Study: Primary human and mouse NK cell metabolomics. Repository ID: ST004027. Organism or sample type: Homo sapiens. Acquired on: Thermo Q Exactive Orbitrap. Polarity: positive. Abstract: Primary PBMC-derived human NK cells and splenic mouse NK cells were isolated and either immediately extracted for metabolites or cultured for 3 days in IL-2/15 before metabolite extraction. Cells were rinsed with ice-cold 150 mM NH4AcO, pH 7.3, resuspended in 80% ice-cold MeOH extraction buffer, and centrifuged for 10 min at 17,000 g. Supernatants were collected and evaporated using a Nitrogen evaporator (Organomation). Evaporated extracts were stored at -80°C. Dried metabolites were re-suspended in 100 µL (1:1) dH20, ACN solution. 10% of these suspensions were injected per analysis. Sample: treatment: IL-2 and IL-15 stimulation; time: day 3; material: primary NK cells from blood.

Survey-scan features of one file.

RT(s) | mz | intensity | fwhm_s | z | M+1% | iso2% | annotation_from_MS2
96 | 885.366 | 6.3e6 | 9 | 1 | 51 | - |
96 | 902.393 | 5.9e6 | 9 | 1 | 57 | - |
96 | 869.371 | 2.7e6 | 9 | - | - | - |
96 | 627.534 | 2.2e6 | 12 | 1 | 43 | - |
96 | 904.589 | 2.2e6 | 12 | 1 | 54 | - |
96 | 812.543 | 1.4e6 | 12 | 1 | 45 | - |
96 | 814.557 | 1.3e6 | 12 | 1 | 47 | - |
96 | 887.563 | 1.0e6 | 12 | - | - | - |
96 | 840.573 | 7.9e5 | 12 | 1 | 48 | - |
96 | 838.557 | 7.0e5 | 12 | - | - | - |
96 | 788.543 | 6.8e5 | 12 | - | - | - |
96 | 836.542 | 6.3e5 | 12 | 1 | 55 | - |
96 | 790.559 | 4.7e5 | 12 | 1 | 46 | - |
96 | 562.349 | 4.6e5 | 11 | - | - | - |
96 | 361.273 | 1.6e5 | 20 | - | - | - |
99 | 515.357 | 1.2e7 | 11 | 1 | 32 | 7 | Butyryl trihexyl citrate, C28H50O8 [M+H]+
99 | 663.452 | 3.8e6 | 11 | 1 | 46 | 11 |
99 | 427.305 | 2.8e6 | 11 | - | - | - |
99 | 768.552 | 2.1e6 | 23 | 1 | 49 | 17 |
99 | 413.253 | 1.5e6 | 11 | - | - | - |
99 | 680.479 | 1.5e6 | 11 | 1 | 46 | - |
99 | 724.526 | 1.3e6 | 17 | 1 | 45 | 12 |
99 | 750.542 | 7.7e5 | 17 | 1 | 35 | - |
99 | 752.557 | 6.6e5 | 26 | 1 | 52 | - |
99 | 325.201 | 6.5e5 | 11 | - | - | - |
99 | 654.331 | 6.5e5 | 9 | - | - | - |
99 | 429.372 | 5.6e5 | 11 | - | - | - |
99 | 766.534 | 4.4e5 | 11 | - | - | - |
99 | 748.525 | 3.8e5 | 14 | - | - | - |
99 | 111.008 | 3.7e5 | 11 | - | - | - |
99 | 740.521 | 3.6e5 | 17 | 1 | 42 | - |
99 | 241.107 | 2.9e5 | 9 | - | - | - |
99 | 419.315 | 2.8e5 | 11 | - | - | - |
99 | 281.247 | 2.6e5 | 11 | - | - | - |
99 | 776.557 | 2.2e5 | 23 | 1 | 61 | - |
99 | 797.586 | 2.2e5 | 26 | 1 | 67 | - |
99 | 742.535 | 2.0e5 | 20 | - | - | - |
99 | 794.568 | 1.9e5 | 20 | - | - | - |
99 | 279.231 | 1.7e5 | 11 | - | - | - |
99 | 219.174 | 1.5e5 | 23 | - | - | - |
102 | 338.341 | 1.2e8 | 14 | 1 | 25 | 3 | C22H44NO+
102 | 782.568 | 2.2e7 | 17 | 1 | 47 | - |
102 | 226.180 | 1.4e7 | 11 | 1 | 14 | - | C13H24NO2+
102 | 228.196 | 1.2e7 | 17 | 1 | 13 | - |
102 | 675.675 | 1.1e7 | 11 | 1 | 49 | - |
102 | 393.285 | 1.1e7 | 11 | 1 | 24 | - |
102 | 376.259 | 9.9e6 | 11 | 1 | 20 | - | C21H34N3O3+
102 | 808.584 | 5.9e6 | 17 | 1 | 49 | - |
102 | 244.190 | 5.7e6 | 11 | 1 | 14 | - |
102 | 209.153 | 5.3e6 | 11 | 1 | 13 | - |
102 | 336.326 | 5.2e6 | 14 | 1 | 25 | 15 |
102 | 352.320 | 4.4e6 | 11 | 1 | 26 | - |
102 | 794.604 | 4.3e6 | 17 | 1 | 50 | - |
102 | 149.023 | 3.4e6 | 11 | 1 | 8 | - |
102 | 173.132 | 3.1e6 | 11 | 1 | 13 | - |
102 | 208.169 | 3.0e6 | 11 | 1 | 10 | - |
102 | 191.143 | 2.5e6 | 11 | 1 | 14 | - |
102 | 198.185 | 2.5e6 | 11 | 1 | 12 | - |
102 | 321.315 | 2.4e6 | 14 | 1 | 23 | - |
102 | 806.566 | 2.2e6 | 14 | 1 | 52 | - |
102 | 193.159 | 1.7e6 | 14 | 1 | 14 | - |
102 | 163.148 | 1.6e6 | 11 | - | - | - |
102 | 211.169 | 1.4e6 | 17 | 1 | 11 | - |
102 | 834.589 | 1.4e6 | 14 | 1 | 50 | - |
102 | 312.325 | 1.3e6 | 14 | 1 | 21 | - |
102 | 175.148 | 1.3e6 | 14 | 1 | 11 | - |
102 | 86.951 | 1.2e6 | 11 | - | - | - |
102 | 399.250 | 1.1e6 | 11 | - | - | - |
102 | 334.310 | 1.1e6 | 14 | - | - | - |
102 | 272.221 | 1.1e6 | 11 | - | - | - |
102 | 830.551 | 1.0e6 | 14 | 1 | 42 | - |
102 | 858.583 | 9.2e5 | 14 | 1 | 51 | - |
102 | 354.336 | 8.9e5 | 11 | - | - | - |
102 | 366.372 | 8.6e5 | 14 | 1 | 30 | - |
102 | 780.551 | 8.5e5 | 14 | 1 | 56 | - |
102 | 181.158 | 8.4e5 | 11 | - | - | - |
102 | 832.570 | 8.0e5 | 14 | - | - | - |
102 | 109.101 | 7.0e5 | 14 | - | - | - |
102 | 200.164 | 6.9e5 | 20 | - | - | - |
102 | 227.164 | 6.3e5 | 11 | - | - | - |
102 | 198.149 | 5.5e5 | 17 | - | - | - |
102 | 135.117 | 5.3e5 | 14 | - | - | - |
102 | 205.086 | 5.1e5 | 14 | - | - | - |
102 | 170.154 | 4.9e5 | 14 | - | - | - |
102 | 149.132 | 4.8e5 | 11 | - | - | - |
102 | 254.211 | 4.5e5 | 14 | - | - | - |
102 | 792.588 | 4.4e5 | 11 | 1 | 45 | - |
102 | 860.597 | 4.2e5 | 14 | - | - | - |
102 | 118.065 | 4.2e5 | 14 | - | - | - |
102 | 147.117 | 4.0e5 | 14 | - | - | - |
102 | 95.086 | 3.9e5 | 14 | - | - | - | C7H11+
102 | 131.085 | 3.7e5 | 11 | - | - | - |
102 | 368.315 | 3.6e5 | 17 | - | - | - |
102 | 107.086 | 3.5e5 | 27 | - | - | - |
102 | 766.573 | 3.4e5 | 14 | 1 | 41 | - |
102 | 303.304 | 3.4e5 | 17 | - | - | - |
102 | 842.587 | 3.2e5 | 17 | 1 | 39 | - |
102 | 216.159 | 3.1e5 | 17 | - | - | - |
102 | 256.227 | 3.0e5 | 14 | - | - | - |
102 | 279.159 | 3.0e5 | 11 | - | - | - |
